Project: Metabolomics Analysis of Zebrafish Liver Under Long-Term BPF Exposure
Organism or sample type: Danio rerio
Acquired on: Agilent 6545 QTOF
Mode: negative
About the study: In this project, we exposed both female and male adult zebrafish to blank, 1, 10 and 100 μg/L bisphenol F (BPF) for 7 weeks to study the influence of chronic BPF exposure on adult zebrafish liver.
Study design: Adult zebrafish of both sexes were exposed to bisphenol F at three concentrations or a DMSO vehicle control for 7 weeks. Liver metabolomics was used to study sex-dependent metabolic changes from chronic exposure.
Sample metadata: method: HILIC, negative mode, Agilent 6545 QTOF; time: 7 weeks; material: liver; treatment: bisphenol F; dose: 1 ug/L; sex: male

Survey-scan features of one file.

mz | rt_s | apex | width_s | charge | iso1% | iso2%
229.0 | 447 | 9.1e2 | 8 | - | - | -
613.1 | 448 | 5.8e2 | 7 | - | - | -
399.0 | 449 | 4.6e2 | 4 | - | - | -
445.0 | 450 | 4.9e2 | 4 | - | - | -
237.0 | 450 | 4.4e2 | 4 | - | - | -
84.0 | 452 | 5.5e3 | 521 | - | - | -
194.9 | 453 | 1.4e3 | 10 | - | - | -
222.0 | 453 | 4.1e2 | 9 | - | - | -
140.0 | 454 | 7.1e2 | 10 | - | - | -
196.9 | 454 | 5.5e2 | 17 | - | - | -
254.9 | 455 | 4.7e2 | 20 | - | - | -
97.0 | 456 | 7.3e3 | 15 | - | - | -
115.0 | 456 | 4.6e3 | 14 | - | - | -
79.0 | 456 | 1.9e3 | 16 | - | - | -
231.0 | 456 | 1.3e3 | 9 | - | - | -
292.9 | 456 | 9.5e2 | 10 | - | - | -
133.0 | 457 | 9.4e4 | 13 | 1 | 3 | 2
91.0 | 458 | 1.6e3 | 13 | - | - | -
71.0 | 458 | 7.1e2 | 13 | - | - | -
196.0 | 458 | 6.3e2 | 11 | - | - | -
153.0 | 459 | 2.2e3 | 9 | - | - | -
207.0 | 459 | 1.5e3 | 9 | - | - | -
89.0 | 460 | 7.0e2 | 17 | - | - | -
259.0 | 462 | 1.7e3 | 15 | - | - | -
357.0 | 462 | 6.2e2 | 11 | - | - | -
237.0 | 466 | 5.4e2 | 23 | - | - | -
289.0 | 470 | 1.7e3 | 8 | - | - | -
91.0 | 470 | 1.6e3 | 8 | - | - | -
565.0 | 471 | 7.6e3 | 8 | 1 | 14 | 5
665.2 | 473 | 1.6e3 | 13 | 1 | 35 | -
163.0 | 475 | 3.3e3 | 30 | - | - | -
169.0 | 477 | 9.3e3 | 9 | 1 | 4 | 5
362.1 | 477 | 1.9e3 | 8 | - | - | -
91.0 | 479 | 1.4e3 | 7 | - | - | -
149.0 | 479 | 6.3e2 | 15 | - | - | -
185.0 | 480 | 1.1e3 | 10 | - | - | -
173.0 | 480 | 8.0e2 | 12 | - | - | -
506.0 | 482 | 1.4e3 | 20 | - | - | -
83.0 | 482 | 5.3e2 | 38 | - | - | -
337.0 | 484 | 4.5e2 | 7 | - | - | -
